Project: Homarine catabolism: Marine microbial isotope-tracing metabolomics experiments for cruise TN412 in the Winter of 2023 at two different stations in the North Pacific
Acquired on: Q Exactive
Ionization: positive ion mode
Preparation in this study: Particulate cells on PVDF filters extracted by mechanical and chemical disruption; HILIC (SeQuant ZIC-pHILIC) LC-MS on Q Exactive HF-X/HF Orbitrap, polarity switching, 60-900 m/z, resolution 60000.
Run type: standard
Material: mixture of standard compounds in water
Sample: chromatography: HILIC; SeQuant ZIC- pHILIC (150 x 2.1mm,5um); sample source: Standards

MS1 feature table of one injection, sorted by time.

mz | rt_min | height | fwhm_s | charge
346.015 | 13.85 | 4.4e4 | 18 | -
498.953 | 13.85 | 3.7e4 | 14 | -
152.128 | 13.85 | 3.6e4 | 16 | -
291.069 | 13.85 | 3.5e4 | 41 | -
180.982 | 13.85 | 3.4e4 | 34 | -
197.154 | 13.85 | 3.1e4 | 9 | -
225.016 | 13.85 | 3.0e4 | 12 | -
410.166 | 13.86 | 8.9e4 | 8 | -
340.011 | 13.86 | 5.0e4 | 14 | -
382.978 | 13.86 | 4.5e4 | 16 | -
338.145 | 13.86 | 4.1e4 | 13 | -
72.045 | 13.86 | 2.8e4 | 10 | -
351.066 | 13.88 | 1.4e5 | 13 | -
365.156 | 13.88 | 1.3e5 | 8 | 1
187.060 | 13.88 | 5.0e4 | 11 | -
140.986 | 13.88 | 4.9e4 | 122 | -
103.833 | 13.88 | 4.0e4 | 16 | -
97.065 | 13.88 | 3.2e4 | 15 | -
140.107 | 13.88 | 3.0e4 | 44 | -
195.123 | 13.88 | 2.9e4 | 26 | -
144.066 | 13.88 | 2.9e4 | 10 | -
390.081 | 13.88 | 2.8e4 | 8 | -
402.965 | 13.88 | 2.6e4 | 12 | -
278.064 | 13.89 | 1.1e5 | 11 | -
261.037 | 13.89 | 6.6e4 | 12 | -
461.005 | 13.89 | 5.6e4 | 7 | -
565.031 | 13.89 | 5.6e4 | 5 | -
235.984 | 13.89 | 5.3e4 | 11 | -
207.005 | 13.89 | 5.1e4 | 13 | -
218.973 | 13.89 | 4.6e4 | 11 | -
543.049 | 13.89 | 4.1e4 | 9 | -
454.987 | 13.89 | 3.3e4 | 8 | -
200.975 | 13.91 | 1.4e5 | 13 | -
60.082 | 13.91 | 9.7e4 | 19 | -
360.997 | 13.91 | 7.9e4 | 11 | -
373.048 | 13.91 | 6.9e4 | 14 | -
255.029 | 13.91 | 4.6e4 | 10 | -
148.097 | 13.91 | 4.3e4 | 22 | -
298.993 | 13.91 | 3.9e4 | 13 | -
172.019 | 13.91 | 3.3e4 | 5 | -
334.996 | 13.92 | 4.4e4 | 8 | -
320.975 | 13.92 | 4.3e4 | 13 | -
382.130 | 13.92 | 4.0e4 | 16 | -
126.092 | 13.92 | 4.0e4 | 20 | -
220.007 | 13.92 | 4.0e4 | 13 | -
361.992 | 13.92 | 3.5e4 | 14 | -
494.107 | 13.92 | 3.4e4 | 9 | -
126.066 | 13.92 | 2.7e4 | 6 | -
392.288 | 13.94 | 4.5e4 | 64 | -
214.002 | 13.94 | 3.0e4 | 10 | -
166.065 | 13.94 | 2.9e4 | 54 | -
301.089 | 13.95 | 7.0e4 | 10 | -
120.066 | 13.95 | 6.7e4 | 15 | -
234.950 | 13.95 | 6.2e4 | 9 | -
322.090 | 13.95 | 2.8e4 | 13 | -
63.064 | 13.97 | 9.1e4 | 28 | -
106.112 | 13.97 | 8.8e4 | 17 | -
290.123 | 13.97 | 7.6e4 | 10 | -
106.114 | 13.98 | 5.7e4 | 19 | -
207.018 | 13.98 | 5.0e4 | 72 | -
180.044 | 13.98 | 4.3e4 | 10 | -
104.383 | 13.98 | 4.1e4 | 14 | -
240.967 | 13.98 | 3.9e4 | 16 | -
94.046 | 13.98 | 3.2e4 | 25 | -
324.077 | 14.01 | 4.0e4 | 30 | -
141.983 | 14.01 | 3.7e4 | 59 | -
112.050 | 14.01 | 3.3e4 | 7 | -
178.123 | 14.01 | 3.0e4 | 63 | -
216.979 | 14.01 | 2.7e4 | 17 | -
171.138 | 14.03 | 3.8e4 | 33 | -
296.134 | 14.03 | 3.5e4 | 9 | -
357.098 | 14.03 | 3.1e4 | 28 | -
274.994 | 14.03 | 2.8e4 | 12 | -
125.038 | 14.05 | 8.8e4 | 108 | -
104.051 | 14.06 | 3.1e4 | 15 | -
272.970 | 14.08 | 1.6e5 | 132 | -
234.918 | 14.08 | 7.5e4 | 12 | -
373.093 | 14.08 | 5.1e4 | 22 | -
212.033 | 14.08 | 4.3e4 | 39 | -
220.920 | 14.08 | 3.6e4 | 13 | -
158.986 | 14.08 | 3.0e4 | 8 | -
144.928 | 14.09 | 1.1e5 | 21 | -
186.944 | 14.11 | 1.3e5 | 65 | -
112.062 | 14.11 | 9.1e4 | 11 | -
268.893 | 14.11 | 6.3e4 | 16 | -
275.142 | 14.11 | 3.8e4 | 13 | -
166.975 | 14.11 | 3.2e4 | 46 | -
290.034 | 14.11 | 3.1e4 | 13 | -
86.097 | 14.12 | 8.3e4 | 13 | -
114.119 | 14.12 | 7.2e4 | 102 | -
230.916 | 14.12 | 5.7e4 | 19 | -
226.937 | 14.12 | 4.7e4 | 10 | -
285.030 | 14.12 | 3.5e4 | 20 | -
418.893 | 14.12 | 3.4e4 | 17 | -
112.051 | 14.12 | 3.2e4 | 10 | -
96.056 | 14.12 | 3.0e4 | 12 | -
155.982 | 14.12 | 3.0e4 | 21 | -
171.959 | 14.17 | 2.9e4 | 13 | -
213.160 | 14.20 | 2.8e4 | 23 | -
105.045 | 14.21 | 3.3e4 | 78 | -
